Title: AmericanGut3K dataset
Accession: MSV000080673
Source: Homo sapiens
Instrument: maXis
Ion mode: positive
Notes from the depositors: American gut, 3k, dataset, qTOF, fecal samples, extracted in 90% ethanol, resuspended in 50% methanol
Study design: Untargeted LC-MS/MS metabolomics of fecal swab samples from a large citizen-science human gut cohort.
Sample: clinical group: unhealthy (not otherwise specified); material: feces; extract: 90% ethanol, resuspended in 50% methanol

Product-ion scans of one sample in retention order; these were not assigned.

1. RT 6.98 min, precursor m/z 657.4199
188.108=5
215.127=5
227.203=5
297.255=4
321.209=4
322.199=4
339.250=9
548.312=3
655.082=6
657.417=100

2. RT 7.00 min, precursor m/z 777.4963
171.139=10
172.145=4
199.175=2
597.372=2
633.382=3
661.383=2
721.405=4
773.574=4
774.541=5
777.496=100

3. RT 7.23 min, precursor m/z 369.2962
227.135=11
233.152=6
244.026=8
249.261=6
266.207=9
293.289=7
319.159=8
367.289=7
367.350=7
369.296=100

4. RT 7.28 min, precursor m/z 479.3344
89.057=26
133.085=20
176.099=8
198.144=8
199.128=16
283.262=100
284.275=10
477.288=10
477.320=8
479.341=74

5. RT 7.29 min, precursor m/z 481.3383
89.058=31
124.080=9
133.084=7
175.096=7
177.109=9
221.140=13
239.238=9
283.264=100
284.268=24
479.326=19

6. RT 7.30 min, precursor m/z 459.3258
133.084=12
177.111=11
224.975=6
239.242=5
283.203=5
283.265=100
284.264=21
315.694=5
411.264=5
457.345=13

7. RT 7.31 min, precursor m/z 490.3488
83.087=6
95.084=5
133.085=9
177.110=8
283.264=100
284.267=21
377.201=6
488.308=4

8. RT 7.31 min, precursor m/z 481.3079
87.041=5
89.058=12
133.084=8
177.111=6
239.237=4
283.263=42
284.266=15
481.307=100

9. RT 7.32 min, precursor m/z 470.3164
89.055=11
133.085=8
236.150=7
239.236=7
283.048=5
283.264=100
284.263=15
351.196=5
467.543=13
470.316=32

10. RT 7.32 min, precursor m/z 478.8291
89.060=22
102.069=7
133.083=5
177.110=8
199.170=5
206.133=6
239.244=13
283.263=100
284.266=16
285.282=5

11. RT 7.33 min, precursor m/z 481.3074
89.059=1
133.085=4
171.140=1
177.116=2
283.264=26
284.267=3
470.311=1
481.306=100

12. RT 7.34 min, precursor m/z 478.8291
98.982=11
113.056=11
115.053=11
133.079=12
137.134=20
171.138=11
199.124=11
283.263=100
284.270=37
352.200=12

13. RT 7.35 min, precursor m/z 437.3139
89.060=16
98.982=14
133.085=31
177.113=16
229.033=7
239.235=14
283.265=100
284.268=23
286.282=6
435.331=7

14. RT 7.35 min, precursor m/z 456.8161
89.059=84
164.104=25
174.065=24
221.137=23
235.170=22
239.240=39
261.182=24
283.262=100
410.351=22
455.285=28

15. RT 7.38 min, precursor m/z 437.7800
80.054=26
83.084=27
89.058=34
98.983=75
101.095=30
146.099=40
201.166=30
283.261=100
379.212=24
435.308=50

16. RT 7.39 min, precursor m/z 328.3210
111.120=61
140.977=36
152.155=34
167.182=31
197.139=41
207.124=30
286.308=67
294.228=37
310.301=30
311.295=100

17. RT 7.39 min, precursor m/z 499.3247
85.099=7
111.112=7
128.046=7
193.121=6
233.177=9
276.178=10
333.182=6
355.710=6
497.258=6
499.327=100

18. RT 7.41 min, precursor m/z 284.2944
85.028=5
97.065=6
145.099=6
162.902=5
175.146=5
199.113=5
242.286=5
249.223=10
267.257=7
284.296=100

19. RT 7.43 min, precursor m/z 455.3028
98.982=14
109.104=10
165.086=7
207.067=8
213.109=9
239.137=7
315.264=8
396.239=8
439.176=9
455.302=100

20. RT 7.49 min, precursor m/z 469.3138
171.154=2
251.201=2
283.260=5
284.301=2
287.269=2
314.146=2
466.499=2
466.530=5
467.534=3
469.312=100

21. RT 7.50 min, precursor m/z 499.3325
87.043=49
115.075=53
219.207=65
245.228=100
319.135=49
347.294=49
439.343=47
496.580=67
497.303=56
497.475=49

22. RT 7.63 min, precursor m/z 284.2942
83.044=3
83.081=3
93.065=4
152.054=3
153.127=2
241.843=3
242.284=11
259.890=2
267.264=3
284.296=100

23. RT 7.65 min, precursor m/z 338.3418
97.097=8
125.146=11
141.134=14
142.121=9
149.132=8
254.242=16
321.258=9
321.321=8
326.912=8
338.344=100

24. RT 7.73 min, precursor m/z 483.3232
165.035=8
165.075=15
266.924=8
283.276=8
474.411=10
480.319=13
481.257=11
481.351=100
481.549=9
483.330=85

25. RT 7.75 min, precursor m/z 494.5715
119.089=5
135.081=6
171.139=6
201.104=5
225.074=7
249.257=5
281.295=5
297.277=9
434.450=6
494.565=100

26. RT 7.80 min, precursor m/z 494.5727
102.065=11
109.100=13
168.101=10
171.135=27
199.164=9
227.198=37
229.215=9
303.152=9
446.208=10
494.565=100

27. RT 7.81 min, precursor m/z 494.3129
133.085=42
157.128=35
177.113=41
227.200=100
297.275=95
298.275=65
311.300=55
312.296=50
368.290=41
494.316=97

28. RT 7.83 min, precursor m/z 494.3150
89.058=11
98.983=11
133.084=16
134.088=7
155.105=6
177.113=30
297.281=12
311.294=100
312.299=22
494.318=22

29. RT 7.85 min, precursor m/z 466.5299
163.144=9
200.009=7
225.189=8
242.281=7
297.274=16
297.796=7
370.092=7
384.728=9
404.232=10
466.534=100

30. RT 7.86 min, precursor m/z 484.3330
87.047=9
133.088=9
173.152=12
186.122=10
258.164=9
262.214=10
267.257=9
311.293=100
312.297=34
317.163=9

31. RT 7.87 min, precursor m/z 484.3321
89.058=5
97.099=5
267.266=5
311.293=100
312.296=29
313.298=5

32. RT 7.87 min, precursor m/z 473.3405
89.058=18
115.109=6
117.089=6
133.085=24
177.113=14
221.137=4
311.294=100
312.297=21
313.297=7
471.337=9

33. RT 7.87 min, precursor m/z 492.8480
89.059=23
95.083=8
98.985=6
109.100=8
133.085=23
177.111=7
199.123=7
309.187=7
311.293=100
312.300=31

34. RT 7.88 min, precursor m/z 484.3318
85.098=5
89.059=4
90.061=5
144.079=4
188.104=7
254.145=9
267.266=7
311.294=100
312.298=31

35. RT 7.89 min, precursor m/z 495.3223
90.062=4
133.090=9
177.111=7
205.108=4
311.292=36
312.237=3
312.301=4
353.232=3
484.311=3
495.324=100

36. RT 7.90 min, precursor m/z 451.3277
79.052=5
87.044=6
89.058=24
131.073=7
133.083=28
134.087=7
177.115=12
265.166=7
311.294=100
312.297=18

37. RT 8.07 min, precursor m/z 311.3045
75.028=52
83.084=100
98.019=33
101.057=37
135.118=84
225.185=36
270.277=77
291.304=44
293.192=36
309.315=70

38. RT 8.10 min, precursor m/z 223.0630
119.052=19
133.013=19
153.963=21
155.975=31
156.986=24
190.999=23
207.032=20
208.027=33
209.007=28
223.061=100

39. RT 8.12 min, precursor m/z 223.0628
165.053=24
182.958=15
183.952=25
191.001=37
191.997=37
207.004=17
207.032=100
208.105=22
209.013=17
223.060=94

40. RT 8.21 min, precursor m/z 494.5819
87.044=59
98.985=100
133.082=82
175.126=63
271.314=67
283.186=65
366.729=61
398.996=63
433.331=55
487.779=57

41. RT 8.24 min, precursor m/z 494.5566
85.093=45
87.040=89
89.061=52
117.092=54
168.065=50
173.015=48
209.080=100
302.992=64
460.413=46
492.408=45

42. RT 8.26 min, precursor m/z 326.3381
125.134=9
165.090=11
197.169=7
268.221=10
277.141=9
284.293=18
285.295=8
296.176=14
324.322=24
326.338=100

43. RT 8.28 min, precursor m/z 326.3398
83.083=4
88.075=5
114.046=4
282.275=4
282.318=5
284.239=3
293.283=4
310.306=4
324.316=12
326.344=100

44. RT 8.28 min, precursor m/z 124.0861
115.959=6
124.085=100

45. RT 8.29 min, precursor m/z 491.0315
87.043=57
99.077=47
117.089=81
132.060=44
146.114=39
163.146=40
175.132=100
350.259=42
409.259=40
471.335=43

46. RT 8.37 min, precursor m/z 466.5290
89.059=7
155.084=6
242.288=4
243.145=5
302.153=4
317.209=4
323.274=5
349.812=4
350.388=5
466.535=100

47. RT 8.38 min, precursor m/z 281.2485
84.080=56
97.103=69
139.108=100
153.125=56
154.149=67
163.149=60
222.197=67
251.912=58
263.211=67
281.246=65

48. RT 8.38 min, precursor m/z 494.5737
98.982=100
111.103=54
127.148=74
177.109=72
199.174=56
209.083=72
279.238=59
336.205=69
407.093=62
465.368=56

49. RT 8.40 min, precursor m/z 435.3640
98.982=100
151.078=7
164.982=15
192.111=8
197.007=7
199.008=7
294.281=6
319.259=6
379.218=6
433.304=8

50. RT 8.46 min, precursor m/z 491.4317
89.058=100
133.084=80
211.235=27
239.149=61
242.282=28
278.227=27
311.296=89
377.191=42
489.313=43
491.437=50

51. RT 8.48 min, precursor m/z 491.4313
85.098=12
89.060=100
133.087=68
146.918=13
177.113=24
239.148=48
283.168=11
311.299=47
341.343=19
491.437=96

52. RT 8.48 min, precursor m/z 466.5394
89.066=4
149.133=4
163.146=3
225.044=4
420.268=4
427.238=3
449.511=3
464.209=4
464.286=3
466.538=100

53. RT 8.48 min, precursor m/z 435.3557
98.983=100
164.990=8
178.154=4
197.002=4
229.001=9
281.112=5
415.241=4
433.299=11

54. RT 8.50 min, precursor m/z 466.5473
138.068=55
142.039=45
171.117=59
179.152=69
180.080=82
224.064=51
224.206=45
325.082=65
447.408=100
447.843=71

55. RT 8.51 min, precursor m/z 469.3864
186.781=7
262.039=6
335.161=6
460.250=6
466.384=6
466.531=100
466.798=9
467.332=32
467.540=47
469.386=78

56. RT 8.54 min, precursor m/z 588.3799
87.043=17
115.108=25
117.089=85
173.153=24
199.169=18
227.201=100
228.209=24
233.177=16
352.250=27
588.384=99

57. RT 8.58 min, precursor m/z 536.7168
81.031=32
87.039=19
117.088=100
175.134=29
233.174=15
244.159=14
281.296=33
282.278=49
291.217=23
299.062=15

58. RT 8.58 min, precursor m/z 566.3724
89.058=15
157.120=13
227.201=50
228.198=13
259.242=9
271.839=11
282.279=20
310.313=21
327.342=11
566.369=100

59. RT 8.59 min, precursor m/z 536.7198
99.078=20
117.090=100
175.132=40
186.123=45
215.145=55
233.173=47
273.177=15
281.292=15
282.282=51
485.337=16

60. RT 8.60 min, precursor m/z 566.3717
199.172=16
227.197=24
228.200=15
282.283=19
299.307=19
309.208=16
310.314=17
311.314=19
327.338=18
566.370=100

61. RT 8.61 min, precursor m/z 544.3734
84.041=16
87.043=19
117.092=29
173.158=16
175.132=24
227.200=100
233.180=16
244.170=17
496.342=16
541.420=21

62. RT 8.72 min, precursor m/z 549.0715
101.095=7
115.074=11
117.090=87
118.092=12
146.111=41
175.132=100
233.177=31
234.180=9
349.261=9
546.378=8

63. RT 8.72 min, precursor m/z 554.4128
81.031=32
87.041=19
108.084=23
115.073=23
117.088=100
157.102=24
175.132=49
186.123=56
215.139=37
554.416=52

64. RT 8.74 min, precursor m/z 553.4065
81.029=22
82.035=16
115.074=16
117.090=75
175.133=70
186.127=26
233.176=33
296.259=13
550.616=18
553.411=100

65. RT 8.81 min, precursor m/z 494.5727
85.091=2
91.030=2
98.983=11
375.253=2
424.317=2
433.744=2
435.350=3
491.437=2
492.554=2
494.568=100

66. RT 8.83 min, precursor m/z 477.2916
98.983=100
116.996=7
169.192=6
206.113=5
253.043=9
267.174=12
365.173=15
419.231=5
421.228=9
435.356=30

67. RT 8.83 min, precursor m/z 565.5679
233.177=13
282.279=100
283.283=38
299.302=13
309.325=17
310.311=87
311.315=42
327.330=15
562.324=16
565.571=78

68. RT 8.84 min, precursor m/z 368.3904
88.048=7
155.102=7
170.186=7
200.200=12
256.267=5
266.793=5
284.275=7
303.019=6
351.272=10
368.391=100

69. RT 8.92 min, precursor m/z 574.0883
81.029=54
99.080=10
101.096=11
117.089=100
157.125=11
175.133=54
176.137=16
186.122=24
233.174=41
244.167=11

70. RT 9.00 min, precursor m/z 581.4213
99.078=59
117.090=70
175.133=30
233.175=33
244.166=29
273.183=30
280.258=42
282.278=28
324.289=100
579.539=66

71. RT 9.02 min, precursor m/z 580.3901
81.030=17
117.090=32
175.133=22
186.124=17
244.170=21
273.189=21
282.278=46
296.264=20
324.291=20
580.388=100

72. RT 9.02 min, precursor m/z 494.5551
98.983=100
173.153=10
189.013=8
212.238=8
242.286=9
267.170=17
290.795=8
339.123=8
435.367=11
478.455=9

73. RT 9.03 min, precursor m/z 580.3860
81.029=25
83.083=16
87.042=16
117.091=23
186.126=14
215.140=19
255.231=14
560.469=13
561.488=16
580.391=100

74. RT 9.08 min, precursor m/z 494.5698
80.970=2
85.105=3
98.982=25
242.288=2
267.168=13
325.294=2
421.270=2
435.353=4
436.361=2
494.564=100

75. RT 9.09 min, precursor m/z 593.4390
117.090=100
137.107=13
175.130=66
186.128=46
215.145=31
233.176=33
244.167=28
273.193=16
310.310=23
352.253=22

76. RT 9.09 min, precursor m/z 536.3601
87.043=14
115.074=12
198.910=34
281.301=23
282.283=100
284.286=16
299.307=43
499.105=12
533.357=17
536.360=16

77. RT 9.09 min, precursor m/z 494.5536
87.042=10
98.983=100
256.235=11
267.170=16
293.233=11
314.364=12
435.366=35
445.409=12
477.817=10
492.549=21

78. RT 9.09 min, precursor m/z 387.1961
85.099=9
121.104=10
125.046=10
131.076=8
284.268=8
285.230=11
310.087=9
341.190=13
385.252=13
387.198=100

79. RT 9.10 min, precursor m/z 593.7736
81.030=29
117.090=100
118.095=19
175.132=77
186.124=41
215.144=23
233.174=26
244.168=15
310.312=23
349.259=12

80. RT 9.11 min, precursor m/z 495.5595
89.059=7
98.983=100
117.094=11
148.119=6
242.285=8
267.177=8
435.370=10
440.261=6
476.439=7
493.552=10

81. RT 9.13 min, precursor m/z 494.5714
87.042=6
98.983=26
210.188=2
267.170=6
435.364=5
436.363=2
452.079=2
489.219=2
492.549=5
494.566=100

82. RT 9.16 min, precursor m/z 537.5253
87.040=9
171.135=9
206.077=11
281.297=10
282.279=100
283.297=13
299.315=19
300.274=10
355.069=20
537.528=41

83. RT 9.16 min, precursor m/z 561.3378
124.086=8
227.198=12
282.279=100
299.305=26
309.325=18
310.312=65
311.319=11
327.342=14
515.327=7
559.380=43

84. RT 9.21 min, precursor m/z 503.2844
153.004=6
159.048=9
199.101=9
330.253=8
457.279=7
460.030=7
501.311=11
501.365=10
501.474=6
503.283=100

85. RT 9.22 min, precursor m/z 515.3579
98.983=42
137.058=8
189.090=7
287.233=8
291.192=8
405.166=9
407.174=10
435.365=19
477.094=8
515.355=100

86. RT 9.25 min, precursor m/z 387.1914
132.988=7
303.310=5
339.336=4
341.199=13
342.210=6
345.348=9
385.259=22
385.299=4
385.385=4
387.196=100

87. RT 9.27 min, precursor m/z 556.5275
87.041=35
253.277=19
270.275=35
271.284=19
508.390=18
538.522=67
539.521=22
553.456=18
554.426=35
556.535=100

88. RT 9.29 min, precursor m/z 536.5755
206.135=10
235.155=10
282.280=100
283.281=39
284.290=14
299.064=11
299.304=22
330.276=9
533.372=9
536.583=62

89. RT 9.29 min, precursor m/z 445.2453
263.119=8
299.202=8
307.276=8
343.200=12
399.219=8
400.238=13
442.417=10
443.299=27
443.335=56
445.245=100

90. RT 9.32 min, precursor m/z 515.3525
81.032=9
89.057=8
98.985=33
181.954=10
190.902=17
325.174=11
512.507=12
513.341=12
513.503=15
515.357=100

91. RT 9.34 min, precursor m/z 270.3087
85.100=100
141.170=56
212.127=26
226.252=29
250.213=42

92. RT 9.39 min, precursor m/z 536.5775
198.910=12
281.295=21
282.278=82
283.283=30
284.287=11
299.306=14
475.066=9
533.263=11
534.385=11
536.581=100

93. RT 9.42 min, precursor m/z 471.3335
161.095=6
170.099=5
176.143=5
187.038=5
233.212=5
316.181=6
468.336=6
468.540=19
469.321=8
471.328=100

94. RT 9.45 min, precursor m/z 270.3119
85.099=100
135.115=64
137.055=38

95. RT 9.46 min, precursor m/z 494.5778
98.982=100
214.123=15
267.180=27
270.280=15
270.336=17
385.965=15
435.358=46
436.365=35
451.526=15
492.552=46

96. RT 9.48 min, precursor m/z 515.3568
84.044=9
98.983=17
121.100=6
160.979=7
166.090=7
190.910=6
256.267=6
308.189=7
513.496=9
515.353=100

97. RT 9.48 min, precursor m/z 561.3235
87.044=8
124.087=9
282.279=15
283.302=7
301.737=6
310.309=37
558.444=8
559.384=100
559.519=9
561.324=94

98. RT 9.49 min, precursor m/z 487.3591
117.087=7
201.165=7
228.226=13
237.116=11
321.100=10
378.983=8
429.278=7
485.266=10
485.339=12
487.358=100

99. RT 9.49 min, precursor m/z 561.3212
113.874=9
124.091=8
281.298=13
282.280=29
310.302=21
327.335=11
515.313=7
559.381=100
559.524=25
561.324=82

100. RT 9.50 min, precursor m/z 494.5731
80.950=3
98.983=12
115.076=2
210.088=2
255.225=4
267.174=6
375.245=2
423.308=3
492.554=5
494.568=100
